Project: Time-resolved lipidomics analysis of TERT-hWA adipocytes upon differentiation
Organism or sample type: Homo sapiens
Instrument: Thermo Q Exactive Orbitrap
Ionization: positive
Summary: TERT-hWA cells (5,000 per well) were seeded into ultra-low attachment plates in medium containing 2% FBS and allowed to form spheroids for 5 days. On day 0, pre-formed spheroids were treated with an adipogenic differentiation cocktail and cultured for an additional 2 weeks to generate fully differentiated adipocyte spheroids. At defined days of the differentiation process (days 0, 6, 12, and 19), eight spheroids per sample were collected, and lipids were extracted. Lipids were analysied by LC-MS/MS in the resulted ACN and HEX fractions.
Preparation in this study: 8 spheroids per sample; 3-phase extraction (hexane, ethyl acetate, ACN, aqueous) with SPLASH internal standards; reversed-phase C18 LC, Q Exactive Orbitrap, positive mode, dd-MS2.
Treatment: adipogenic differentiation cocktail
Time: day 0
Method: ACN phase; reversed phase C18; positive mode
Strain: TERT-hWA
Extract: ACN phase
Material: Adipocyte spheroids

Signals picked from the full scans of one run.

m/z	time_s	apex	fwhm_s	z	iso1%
299.2582	339	3.5e4	70	-	-
478.3531	341	7.9e4	51	-	-
473.3221	341	5.8e4	84	-	-
481.2554	341	5.6e4	49	-	-
413.2895	341	5.4e4	78	-	-
406.2442	341	5.1e4	179	-	-
392.2668	341	4.9e4	14	-	-
360.2381	341	4.4e4	399	-	-
604.7906	341	4.4e4	200	-	-
261.1487	341	3.8e4	30	-	-
341.1575	341	3.6e4	51	-	-
306.1913	341	3.4e4	108	-	-
620.7757	341	3.1e4	140	-	-
391.2581	344	1.3e5	62	-	-
436.3113	344	1.3e5	70	-	-
436.3177	344	9.5e4	67	-	-
561.4269	344	9.3e4	54	-	-
391.2507	344	5.0e4	73	-	-
524.3954	344	4.4e4	11	-	-
436.3028	344	3.7e4	43	-	-
332.9157	344	3.7e4	24	-	-
374.8393	344	3.5e4	101	-	-
474.3797	344	3.2e4	30	-	-
321.2057	344	2.9e4	24	-	-
358.8542	347	1.3e5	522	-	-
532.3922	347	1.2e5	54	1	37
364.2335	347	5.9e4	375	-	-
276.1194	347	5.3e4	905	-	-
252.9973	347	3.8e4	73	-	-
449.3380	347	3.3e4	27	-	-
461.3637	349	1.5e5	11	2	54
472.4362	349	1.3e5	16	-	-
444.4048	349	1.2e5	19	-	-
518.3762	349	9.3e4	49	-	-
458.4205	349	8.8e4	11	-	-
461.3091	349	5.9e4	51	-	-
564.8137	349	3.4e4	19	-	-
420.3687	352	1.1e5	65	-	-
872.5652	352	5.0e4	46	-	-
377.3268	352	3.4e4	187	-	-
349.0604	352	3.3e4	51	-	-
253.1424	352	2.9e4	22	-	-
405.2999	355	7.4e4	62	-	-
520.3636	355	6.1e4	51	-	-
468.8155	355	4.7e4	412	-	-
462.1469	355	4.5e4	169	-	-
547.4110	355	4.1e4	46	-	-
486.7974	355	3.7e4	27	-	-
416.8129	358	5.3e4	447	-	-
583.2954	358	4.9e4	46	-	-
507.3691	358	4.1e4	51	-	-
317.8858	358	3.6e4	182	-	-
472.4885	358	3.6e4	22	-	-
298.3107	358	3.3e4	22	-	-
816.6413	360	1.0e5	11	-	-
282.8350	360	3.4e4	69	-	-
546.4075	363	1.2e5	54	-	-
371.1014	363	5.1e4	65	-	-
1103.6228	363	4.0e4	11	-	-
506.2100	363	3.9e4	30	-	-
832.5782	363	3.4e4	43	-	-
567.8922	363	3.4e4	16	-	-
283.1521	363	3.1e4	24	-	-
350.9871	363	3.1e4	22	-	-
772.6149	366	1.1e5	13	-	-
478.4104	366	7.7e4	48	-	-
427.2823	366	5.2e4	62	-	-
376.3422	366	4.7e4	51	-	-
385.1543	366	2.9e4	27	-	-
522.3116	368	1.0e5	48	1	35
385.8734	368	3.8e4	249	-	-
392.2659	368	3.2e4	43	-	-
296.2072	368	2.7e4	27	-	-
519.3604	371	1.5e5	54	-	-
490.3452	371	1.2e5	51	-	-
728.5889	371	1.1e5	11	-	-
831.5751	371	6.4e4	53	-	-
482.3247	371	3.9e4	48	-	-
886.7693	371	3.1e4	72	-	-
284.2222	371	2.6e4	24	-	-
280.2122	374	3.3e4	351	-	-
504.3215	374	3.3e4	38	-	-
563.8218	374	3.0e4	29	-	-
316.1755	374	3.0e4	32	-	-
476.9058	374	2.8e4	27	-	-
967.5914	376	1.4e5	19	1	57
434.3849	376	3.5e4	16	-	-
307.8570	376	3.5e4	24	-	-
272.9448	376	3.1e4	24	-	-
962.6354	379	1.5e5	19	1	66
684.5630	379	1.1e5	11	-	-
990.6677	379	5.6e4	16	-	-
536.4524	379	3.1e4	32	-	-
504.8591	382	1.4e5	415	-	-
572.8471	382	9.3e4	377	-	-
640.5367	384	1.1e5	16	-	-
834.7663	384	3.7e4	171	-	-
576.8451	384	2.9e4	67	-	-
334.2226	387	6.5e4	1100	-	-
506.4210	387	2.9e4	19	-	-
531.3114	390	1.3e5	11	-	-
324.3264	390	3.7e4	11	-	-
719.8548	390	3.2e4	77	-	-
844.7938	390	3.1e4	16	-	-
358.3319	390	2.9e4	64	-	-
278.2693	390	2.8e4	51	-	-
596.5102	392	1.0e5	13	-	-
390.2492	392	3.9e4	283	-	-
400.2334	395	3.3e4	53	-	-
492.8850	395	3.2e4	75	-	-
381.3413	395	2.8e4	27	-	-
470.3637	398	1.2e5	48	1	33
604.4499	398	1.2e5	8	-	-
425.3055	398	1.1e5	48	1	36
352.1032	398	3.2e4	35	-	-
964.7858	398	3.1e4	59	-	-
486.7978	400	3.0e4	16	-	-
552.4843	403	1.1e5	13	-	-
820.7791	403	3.4e4	19	-	-
381.1888	403	3.1e4	27	-	-
374.2539	403	3.1e4	27	-	-
298.3472	403	2.4e4	16	-	-
494.8299	406	1.0e5	485	-	-
620.7763	406	3.6e4	117	-	-
606.7879	406	3.1e4	35	-	-
373.0697	408	4.3e4	455	-	-
322.2954	408	3.1e4	58	-	-
319.2847	408	3.0e4	35	-	-
313.2357	408	2.9e4	16	-	-
508.4579	411	9.3e4	16	-	-
446.8882	411	5.9e4	356	-	-
326.2689	411	2.9e4	19	-	-
283.1905	411	2.8e4	19	-	-
367.1733	411	2.3e4	24	-	-
684.8039	414	5.8e4	348	-	-
494.3538	414	3.6e4	24	-	-
328.2484	414	3.4e4	101	-	-
330.2282	414	3.2e4	16	-	-
337.2349	414	2.8e4	16	-	-
471.2879	416	1.3e5	37	1	37
360.3241	416	1.2e5	11	-	-
348.2385	416	3.5e4	117	-	-
340.2121	416	2.9e4	93	-	-
326.3421	419	9.9e4	50	-	-
648.4631	419	9.0e4	19	-	-
295.1156	419	3.0e4	19	-	-
316.2850	419	3.0e4	35	-	-
392.2655	419	2.9e4	40	-	-
327.1783	419	2.6e4	16	-	-
488.3954	422	1.5e5	32	1	28
493.3508	422	1.3e5	32	-	-
464.4316	422	1.0e5	16	-	-
620.4319	422	7.0e4	11	-	-
330.2640	422	3.7e4	130	-	-
427.8471	422	3.5e4	165	-	-
271.2271	422	3.2e4	120	-	-
516.4268	424	1.6e5	29	1	34
509.3256	424	5.4e4	27	-	-
332.2436	424	3.5e4	50	-	-
562.8177	427	8.3e4	415	-	-
290.1963	427	7.7e4	1347	-	-
371.1015	427	4.5e4	35	-	-
480.3967	427	3.8e4	27	-	-
486.7976	427	3.7e4	32	-	-
445.3315	427	3.6e4	13	-	-
554.7859	427	2.9e4	27	-	-
580.2289	429	1.4e5	27	1	52
448.4003	429	5.5e4	43	-	-
393.2879	429	4.9e4	80	-	-
320.2436	429	3.5e4	197	-	-
316.1758	429	2.8e4	29	-	-
314.2327	429	2.6e4	11	-	-
804.2647	432	8.8e4	11	-	-
541.4511	432	2.9e4	32	-	-
408.2604	432	2.8e4	27	-	-
710.4914	435	1.1e5	11	-	-
420.4054	435	1.0e5	32	-	-
759.5022	435	3.7e4	24	-	-
366.2642	435	2.8e4	32	-	-
257.0999	435	2.8e4	50	-	-
537.1676	435	2.6e4	11	-	-
1138.7576	437	9.4e4	13	-	-
326.2541	437	3.2e4	216	-	-
548.8289	440	8.4e4	353	-	-
538.8004	440	3.8e4	165	-	-
820.7791	440	3.4e4	77	-	-
421.8893	440	2.9e4	69	-	-
534.4525	445	8.4e4	40	1	33
290.1601	445	3.1e4	82	-	-
399.2507	445	3.1e4	85	-	-
453.8614	445	3.0e4	104	-	-
476.9058	445	3.0e4	61	-	-
680.4806	445	2.7e4	19	-	-
563.3699	445	2.5e4	16	-	-
859.6066	448	1.2e5	40	1	57
534.3950	448	1.1e5	11	-	-
510.3563	448	9.2e4	27	1	34
376.3788	448	5.7e4	40	-	-
468.8908	448	3.8e4	227	-	-
289.1791	448	3.1e4	24	-	-
